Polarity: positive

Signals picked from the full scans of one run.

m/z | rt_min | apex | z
149.021 | 1.35 | 2.7e1 | -
155.971 | 1.35 | 2.3e1 | -
113.964 | 1.36 | 5.3e1 | -
182.962 | 1.37 | 8.6e1 | -
117.959 | 1.37 | 5.8e1 | -
382.839 | 1.37 | 4.5e1 | -
384.835 | 1.37 | 3.8e1 | -
386.840 | 1.37 | 3.5e1 | -
201.965 | 1.38 | 4.9e1 | -
125.967 | 1.38 | 3.8e1 | -
381.841 | 1.38 | 2.6e1 | -
116.952 | 1.39 | 4.3e1 | -
144.960 | 1.39 | 2.9e1 | -
150.056 | 1.40 | 9.7e1 | -
142.988 | 1.40 | 6.9e1 | -
133.030 | 1.40 | 6.4e1 | -
495.960 | 1.40 | 4.7e1 | -
223.060 | 1.40 | 3.4e1 | -
161.969 | 1.40 | 2.9e1 | -
146.954 | 1.40 | 2.7e1 | -
299.071 | 1.40 | 2.5e1 | -
380.835 | 1.41 | 3.9e1 | -
139.987 | 1.42 | 7.7e1 | -
296.948 | 1.42 | 2.8e1 | -
100.507 | 1.43 | 5.8e1 | -
201.960 | 1.43 | 4.7e1 | -
251.064 | 1.43 | 2.7e1 | -
142.959 | 1.43 | 2.5e1 | -
223.063 | 1.44 | 3.1e1 | -
157.009 | 1.44 | 2.6e1 | -
162.022 | 1.45 | 3.8e1 | -
411.006 | 1.45 | 3.0e1 | -
523.893 | 1.45 | 2.6e1 | -
340.077 | 1.45 | 9.2e1 | 1
233.058 | 1.45 | 6.4e1 | -
162.018 | 1.45 | 4.2e1 | -
454.992 | 1.45 | 3.0e1 | -
361.929 | 1.45 | 2.7e1 | -
496.970 | 1.45 | 2.3e1 | -
383.839 | 1.46 | 3.3e1 | -
290.975 | 1.46 | 2.8e1 | -
424.965 | 1.46 | 2.3e1 | -
437.963 | 1.47 | 3.8e1 | -
123.051 | 1.47 | 3.4e1 | -
442.972 | 1.48 | 4.6e1 | -
296.957 | 1.48 | 4.4e1 | -
130.965 | 1.48 | 3.8e1 | -
524.052 | 1.48 | 2.8e1 | -
542.067 | 1.48 | 2.7e1 | -
104.104 | 1.48 | 2.6e1 | -
294.956 | 1.49 | 7.5e1 | -
129.019 | 1.49 | 6.5e1 | -
482.100 | 1.49 | 6.0e1 | -
123.054 | 1.49 | 3.8e1 | -
204.960 | 1.49 | 3.6e1 | -
440.975 | 1.50 | 9.8e1 | -
287.968 | 1.50 | 5.9e1 | -
438.976 | 1.50 | 3.1e1 | -
139.001 | 1.51 | 4.2e1 | -
682.983 | 1.51 | 3.0e1 | -
521.905 | 1.51 | 2.8e1 | -
138.964 | 1.51 | 2.5e1 | -
664.109 | 1.51 | 3.8e1 | -
177.054 | 1.52 | 3.0e1 | -
422.963 | 1.52 | 2.6e1 | -
231.974 | 1.53 | 4.8e1 | -
149.933 | 1.53 | 4.3e1 | -
223.058 | 1.53 | 3.4e1 | -
308.965 | 1.53 | 2.7e1 | -
114.036 | 1.53 | 2.6e1 | -
281.049 | 1.54 | 5.7e1 | -
233.967 | 1.54 | 2.9e1 | -
298.085 | 1.55 | 3.4e1 | -
687.989 | 1.56 | 7.9e1 | 1
683.992 | 1.56 | 4.0e1 | -
187.967 | 1.56 | 3.4e1 | -
364.956 | 1.56 | 3.3e1 | -
378.971 | 1.56 | 3.2e1 | -
168.046 | 1.56 | 2.6e1 | -
394.001 | 1.56 | 5.3e1 | -
179.043 | 1.56 | 4.1e1 | -
245.004 | 1.56 | 3.2e1 | -
128.051 | 1.56 | 2.9e1 | -
746.933 | 1.56 | 2.5e1 | -
682.991 | 1.57 | 4.2e1 | -
486.974 | 1.57 | 4.0e1 | -
686.986 | 1.57 | 3.5e1 | -
249.967 | 1.57 | 3.5e1 | -
637.851 | 1.57 | 3.1e1 | -
306.959 | 1.57 | 2.9e1 | -
732.030 | 1.58 | 6.4e1 | 1
453.845 | 1.58 | 5.5e1 | -
513.962 | 1.58 | 5.0e1 | -
460.024 | 1.58 | 4.7e1 | -
966.970 | 1.58 | 3.8e1 | -
407.011 | 1.58 | 3.1e1 | -
145.048 | 1.59 | 5.3e1 | -
261.055 | 1.59 | 4.0e1 | -
928.010 | 1.59 | 3.9e1 | -
705.997 | 1.59 | 3.9e1 | -
